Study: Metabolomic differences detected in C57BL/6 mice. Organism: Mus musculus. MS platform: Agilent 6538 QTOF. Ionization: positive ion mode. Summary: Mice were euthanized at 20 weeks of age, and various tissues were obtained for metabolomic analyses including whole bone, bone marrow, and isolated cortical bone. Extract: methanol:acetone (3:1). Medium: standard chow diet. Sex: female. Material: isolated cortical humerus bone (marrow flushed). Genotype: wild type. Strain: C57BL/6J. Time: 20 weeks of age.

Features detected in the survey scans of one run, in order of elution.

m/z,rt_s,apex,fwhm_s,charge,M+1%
437.183,42,1.1e3,8,-,-
231.053,44,3.6e3,25,-,-
158.013,44,1.7e3,19,-,-
295.087,45,5.8e3,41,-,-
160.031,45,2.5e3,41,-,-
213.144,45,2.1e3,18,-,-
282.277,45,2.0e3,11,-,-
337.097,45,1.4e3,42,-,-
163.130,45,1.2e3,10,-,-
116.102,45,1.1e3,11,-,-
708.254,49,5.1e3,4,-,-
453.312,50,5.5e3,5,-,-
297.164,50,1.5e3,37,-,-
705.573,50,1.4e3,5,-,-
172.112,52,3.3e3,5,-,-
541.437,52,3.3e3,8,-,-
585.462,52,3.0e3,7,-,-
314.027,53,3.7e3,5,-,-
315.187,53,3.3e3,4,-,-
355.049,53,3.3e3,5,-,-
337.155,55,5.2e3,4,-,-
655.385,59,6.4e3,11,-,-
911.345,60,7.0e3,5,-,-
295.111,60,6.8e3,7,-,-
456.361,60,6.6e3,8,-,-
164.139,60,6.2e3,8,-,-
190.121,60,5.9e3,7,-,-
846.434,60,5.8e3,4,-,-
611.366,60,5.8e3,5,-,-
176.141,60,5.7e3,8,-,-
111.088,60,5.7e3,7,-,-
314.237,60,5.6e3,15,-,-
105.068,60,5.5e3,14,-,-
104.058,60,5.3e3,4,-,-
747.518,60,5.2e3,5,-,-
168.097,60,4.7e3,26,-,-
166.083,60,3.7e3,7,-,-
240.176,61,6.4e3,7,-,-
476.261,61,6.4e3,7,-,-
699.406,61,5.9e3,14,-,-
716.543,61,4.7e3,14,-,-
705.369,61,3.8e3,16,-,-
522.165,61,3.5e3,10,-,-
187.088,63,6.7e3,8,-,-
335.159,63,4.5e3,10,-,-
106.062,63,3.4e3,14,-,-
456.160,63,2.8e3,11,-,-
214.248,63,2.5e3,10,-,-
743.425,64,6.4e3,8,-,-
435.178,64,4.3e3,12,-,-
849.409,65,4.2e3,5,-,-
588.208,65,3.3e3,19,-,-
859.491,67,6.6e3,15,-,-
340.227,67,5.5e3,8,-,-
253.059,67,2.9e3,8,-,-
270.975,67,1.9e3,5,-,-
505.305,68,3.4e3,14,-,-
730.557,68,3.3e3,10,-,-
530.399,68,3.3e3,12,-,-
209.036,68,3.0e3,19,-,-
156.996,68,2.5e3,14,-,-
611.349,68,2.2e3,10,-,-
176.025,70,4.8e3,16,-,-
629.488,70,3.4e3,34,-,-
412.251,70,2.7e3,7,-,-
703.237,70,2.0e3,10,-,-
354.244,71,5.7e3,8,-,-
787.450,71,4.7e3,12,-,-
399.207,71,2.9e3,29,-,-
514.414,71,2.3e3,8,-,-
808.572,72,5.5e3,14,1,64
463.244,72,5.3e3,16,-,-
893.434,72,2.7e3,12,-,-
317.116,72,1.8e3,11,-,-
563.176,74,3.6e3,8,-,-
903.517,74,3.0e3,22,-,-
384.251,74,2.0e3,8,-,-
176.150,75,5.6e3,19,-,-
600.332,75,4.7e3,7,-,-
148.979,75,3.4e3,15,-,-
266.193,75,2.6e3,10,-,-
288.150,75,2.0e3,12,-,-
628.485,76,7.0e3,22,-,-
534.363,76,6.3e3,5,-,-
598.484,76,5.7e3,8,-,-
584.469,76,5.0e3,11,-,-
728.415,76,4.2e3,11,-,-
677.497,76,3.2e3,14,-,-
502.276,76,3.1e3,12,-,-
599.480,76,2.0e3,7,-,-
469.176,76,1.5e3,12,-,-
642.503,78,6.4e3,11,1,33
816.503,78,4.6e3,10,-,-
110.056,78,3.5e3,8,-,-
394.227,78,3.2e3,12,-,-
677.488,78,3.1e3,8,-,-
401.051,78,2.4e3,14,-,-
811.552,78,2.3e3,37,-,-
926.595,78,2.1e3,14,-,-
793.424,78,2.0e3,10,-,-
533.101,78,1.8e3,12,-,-
152.115,79,6.8e3,10,-,-
310.218,79,6.4e3,11,-,-
214.242,79,5.8e3,14,-,-
242.136,79,4.9e3,30,-,-
121.037,79,4.2e3,8,-,-
614.474,79,3.3e3,11,-,-
548.313,79,3.2e3,10,-,-
458.250,79,3.0e3,15,-,-
278.225,79,2.9e3,22,-,-
222.071,79,2.7e3,16,-,-
546.303,79,2.5e3,11,-,-
675.326,79,2.1e3,12,-,-
109.081,79,1.9e3,27,-,-
603.404,80,6.2e3,11,-,-
265.076,80,6.1e3,26,-,-
139.104,80,4.7e3,8,-,-
253.158,80,4.3e3,16,-,-
574.432,80,3.6e3,7,-,-
555.085,80,3.0e3,23,-,-
154.082,80,2.6e3,10,-,-
300.175,80,2.6e3,7,-,-
796.651,80,2.5e3,12,-,-
238.138,80,2.3e3,14,-,-
212.125,80,2.2e3,10,-,-
177.107,80,1.9e3,19,-,-
882.591,82,6.4e3,19,-,-
229.101,82,3.4e3,18,-,-
831.477,82,3.1e3,20,-,-
328.230,83,7.0e3,22,-,-
686.534,83,4.5e3,12,-,-
699.397,83,4.3e3,7,-,-
192.020,83,4.2e3,25,-,-
260.117,83,3.7e3,12,-,-
810.541,83,3.6e3,15,-,-
329.150,83,3.5e3,23,-,-
735.330,83,3.4e3,10,-,-
191.024,83,3.2e3,56,-,-
180.100,83,2.3e3,11,-,-
338.120,83,2.0e3,14,-,-
158.149,85,6.7e3,37,-,-
372.252,85,4.9e3,22,-,-
719.348,85,3.1e3,10,-,-
658.496,85,2.9e3,18,-,-
401.044,85,2.4e3,8,-,-
403.024,85,2.3e3,16,-,-
272.178,85,2.1e3,33,-,-
523.231,85,2.0e3,26,-,-
341.113,86,5.9e3,22,-,-
297.188,86,3.9e3,16,-,-
206.075,86,3.4e3,15,-,-
883.605,86,3.1e3,14,-,-
805.381,86,2.5e3,7,-,-
926.622,86,2.1e3,29,-,-
479.203,86,2.0e3,7,-,-
416.243,87,5.3e3,10,-,-
730.557,87,2.8e3,19,-,-
854.573,87,2.8e3,45,-,-
702.527,87,2.6e3,18,-,-
355.043,87,2.3e3,11,-,-
875.499,87,2.1e3,19,-,-
553.103,87,2.0e3,8,-,-
691.454,87,1.8e3,12,-,-
132.099,87,1.3e3,10,-,-
425.009,89,7.0e3,23,-,-
440.060,89,2.5e3,22,-,-
121.086,89,2.4e3,14,-,-
423.032,89,2.3e3,10,-,-
399.214,89,2.1e3,15,-,-
744.431,89,2.1e3,11,-,-
765.539,89,2.0e3,12,-,-
740.526,89,1.9e3,11,-,-
314.995,89,1.7e3,27,-,-
160.132,90,4.4e3,11,-,-
469.033,90,3.0e3,15,-,-
126.973,90,2.1e3,20,-,-
314.212,90,2.1e3,8,-,-
365.166,90,2.0e3,22,-,-
822.596,90,1.8e3,45,-,-
357.025,91,4.6e3,29,-,-
240.176,91,4.5e3,14,-,-
343.107,91,4.4e3,16,-,-
309.985,91,3.4e3,23,-,-
317.153,91,3.0e3,8,-,-
348.163,91,3.0e3,15,-,-
378.214,91,2.7e3,10,-,-
716.543,91,2.6e3,18,-,-
721.570,91,2.5e3,29,-,-
712.481,91,1.9e3,10,-,-
204.118,93,5.1e3,35,-,-
849.407,93,4.3e3,10,1,47
479.081,93,2.1e3,11,-,-
667.441,94,6.6e3,10,-,-
414.266,94,6.0e3,20,-,-
504.297,94,4.3e3,25,-,-
690.513,94,3.8e3,7,-,-
411.093,94,3.4e3,15,-,-
111.088,94,2.8e3,22,-,-
358.235,94,2.4e3,14,-,-
567.253,94,1.9e3,27,-,-
315.002,94,1.6e3,16,-,-
532.323,95,5.2e3,20,-,-
799.519,95,4.7e3,11,-,-
481.200,95,3.3e3,20,-,-
226.100,95,3.2e3,41,-,-
210.144,95,2.2e3,53,-,-
898.597,95,1.7e3,26,-,-
751.507,97,3.0e3,12,-,-
492.997,97,2.3e3,27,-,-
241.996,97,2.0e3,26,-,-
808.562,97,1.6e3,16,-,-
364.164,98,4.1e3,26,-,-
233.072,98,2.7e3,26,-,-
220.090,98,2.6e3,26,-,-
746.548,98,1.7e3,19,-,-
427.026,98,1.3e3,11,-,-
619.164,98,1.2e3,11,-,-
758.023,100,4.6e3,12,-,-
257.097,100,3.3e3,33,-,-
787.450,100,3.2e3,20,1,71
190.121,100,2.6e3,15,-,-
421.232,100,2.5e3,12,-,-
288.150,100,1.4e3,20,-,-
800.533,100,1.3e3,19,-,-
893.432,101,5.6e3,10,1,41
783.542,101,4.8e3,19,-,-
291.050,101,4.6e3,27,-,-
826.451,101,4.2e3,8,1,33
525.221,101,2.5e3,12,-,-
961.425,101,2.4e3,8,-,-
756.511,101,1.4e3,10,-,-
106.062,101,1.3e3,14,-,-
919.529,101,1.1e3,5,-,-
110.093,102,4.8e3,30,-,-
734.538,102,2.1e3,12,-,-
845.635,104,2.1e3,7,-,-
131.157,104,1.7e3,14,-,-
628.973,104,1.6e3,15,-,-
139.100,105,5.3e3,10,-,-
182.113,105,4.8e3,56,-,-
202.175,105,1.9e3,20,-,-
601.312,105,1.6e3,10,-,-
533.326,105,1.6e3,11,-,-
301.122,106,5.7e3,44,-,-
458.287,106,3.5e3,23,-,-
843.560,106,2.7e3,22,-,-
560.975,106,1.8e3,8,-,-
142.979,106,1.5e3,18,-,-
505.297,106,1.5e3,7,-,-
423.154,106,1.3e3,14,-,-
184.977,108,4.9e3,29,-,-
810.551,108,3.8e3,18,-,-
510.250,108,3.4e3,22,-,-
886.588,108,3.3e3,18,-,-
548.321,108,3.2e3,15,-,-
295.087,108,2.5e3,30,-,-
914.620,108,2.4e3,45,-,-
831.477,108,2.4e3,23,-,-
255.054,108,1.9e3,25,-,-
332.972,108,1.6e3,20,-,-
220.106,108,1.4e3,7,-,-
678.892,108,1.2e3,10,-,-
722.570,108,1.1e3,14,-,-
162.996,109,3.4e3,34,-,-
268.958,109,2.5e3,26,-,-
855.573,109,1.2e3,22,-,-
162.992,110,3.5e3,34,-,-
839.576,110,2.8e3,18,-,-
463.267,110,2.7e3,8,-,-
161.013,110,2.3e3,19,-,-
317.153,110,2.2e3,14,-,-
542.919,110,2.0e3,18,-,-
345.145,110,2.0e3,31,-,-
402.264,110,1.6e3,12,-,-
746.881,110,1.6e3,14,-,-
569.251,110,1.3e3,12,-,-
430.259,112,5.3e3,25,-,-
820.463,112,3.8e3,12,1,72
937.460,112,3.4e3,15,1,65
474.934,112,2.8e3,30,-,-
838.834,112,1.7e3,12,-,-
365.160,112,1.3e3,10,-,-
318.157,112,1.2e3,8,-,-
277.100,113,7.0e3,16,-,-
133.084,113,6.9e3,23,-,-
857.511,113,3.4e3,29,1,56
554.282,113,3.1e3,20,-,-
604.429,113,2.6e3,7,-,-
187.055,113,1.6e3,11,-,-
298.965,113,1.6e3,16,-,-
427.091,113,1.5e3,14,-,-
278.225,113,1.5e3,22,-,-
1005.449,113,1.3e3,7,-,-
429.163,115,6.8e3,14,-,-
160.127,115,6.4e3,29,-,-
338.983,115,3.7e3,27,-,-
422.939,115,3.6e3,22,-,-
177.107,115,3.3e3,18,-,-
429.783,115,2.6e3,18,-,-
626.908,115,2.4e3,14,-,-
465.260,115,1.8e3,8,-,-
551.346,115,1.7e3,18,-,-
304.292,116,3.4e3,11,-,-
388.235,116,2.9e3,11,-,-
233.093,116,2.3e3,16,-,-
480.239,116,2.1e3,16,-,-
431.262,116,1.6e3,23,-,-
830.866,116,1.5e3,8,-,-
101.114,116,1.5e3,20,-,-
550.620,116,1.4e3,16,-,-
950.547,116,1.1e3,12,-,-
200.123,117,6.1e3,34,-,-
414.981,117,3.3e3,16,-,-
490.930,117,3.1e3,19,-,-
576.351,117,2.7e3,10,-,-
502.315,117,2.2e3,16,-,-
113.105,117,1.8e3,12,-,-
482.964,117,1.5e3,12,-,-
355.954,117,1.5e3,12,-,-
474.283,119,3.7e3,14,-,-
200.945,119,2.5e3,7,-,-
344.926,119,2.3e3,15,-,-
694.888,119,1.6e3,22,-,-
627.901,119,1.5e3,8,-,-
970.656,119,1.4e3,8,-,-
489.813,120,4.3e3,10,2,56
558.918,120,3.4e3,20,-,-
329.043,120,3.1e3,25,-,-
908.641,120,2.8e3,16,1,71
150.993,120,2.6e3,25,-,-
626.899,120,2.3e3,23,-,-
420.875,120,2.2e3,10,-,-
446.283,120,1.7e3,16,-,-
930.615,120,1.2e3,8,-,-
296.181,120,1.1e3,15,-,-
956.639,121,6.7e3,12,1,57
198.125,121,5.0e3,11,-,-
332.325,121,4.5e3,27,-,-
882.601,121,4.2e3,12,1,42
452.210,121,3.6e3,26,-,-
702.850,121,3.6e3,30,-,-
441.257,121,2.9e3,12,-,-
414.237,121,2.4e3,48,-,-
303.135,121,2.3e3,29,-,-
643.888,121,2.2e3,12,-,-
273.160,121,2.1e3,33,-,-
326.373,121,2.1e3,22,-,-
488.867,121,2.0e3,31,-,-
762.876,121,1.8e3,15,-,-
556.856,121,1.7e3,11,-,-
540.878,121,1.7e3,14,-,-
830.856,121,1.6e3,18,-,-
126.973,121,1.6e3,7,-,-
559.913,121,1.4e3,14,-,-
371.943,123,5.3e3,26,-,-
476.299,123,4.7e3,15,2,44
151.121,123,3.9e3,38,-,-
847.853,123,2.4e3,15,1,66
598.306,123,2.2e3,18,-,-
779.866,123,2.1e3,16,-,-
180.133,123,2.0e3,14,-,-
431.775,123,1.9e3,14,-,-
624.837,123,1.8e3,5,-,-
865.503,124,3.0e3,11,-,-
575.908,124,2.5e3,18,-,-
711.878,124,2.1e3,26,-,-
335.159,124,1.7e3,11,-,-
881.613,124,1.5e3,33,-,-
473.193,125,5.2e3,23,-,-
264.132,125,4.6e3,20,-,-
451.796,125,3.8e3,10,-,-
319.169,125,3.8e3,10,-,-
660.881,125,2.6e3,20,-,-
439.929,125,2.3e3,19,-,-
796.857,125,2.1e3,20,1,58
377.207,125,1.7e3,16,-,-
692.827,125,1.6e3,14,-,-
899.847,125,1.2e3,12,-,-
760.812,125,1.2e3,14,-,-
110.031,127,6.4e3,23,-,-
507.794,127,4.0e3,10,-,-
321.130,127,3.2e3,15,-,-
838.824,127,3.2e3,11,-,-
420.882,127,2.8e3,8,-,-
303.959,127,2.6e3,22,-,-
557.874,127,2.4e3,8,-,-
728.866,127,2.2e3,20,-,-
507.919,127,2.2e3,27,-,-
726.811,127,1.9e3,11,-,-
916.833,127,1.8e3,16,-,-
913.777,127,1.5e3,10,-,-
932.828,127,1.5e3,23,1,84
915.833,127,1.5e3,25,-,-
576.902,127,1.3e3,8,-,-
301.895,127,1.2e3,8,-,-
923.802,128,3.4e3,12,-,-
880.609,128,2.8e3,38,-,-
388.935,128,1.8e3,14,-,-
335.165,128,1.8e3,14,-,-
373.239,128,1.6e3,15,-,-
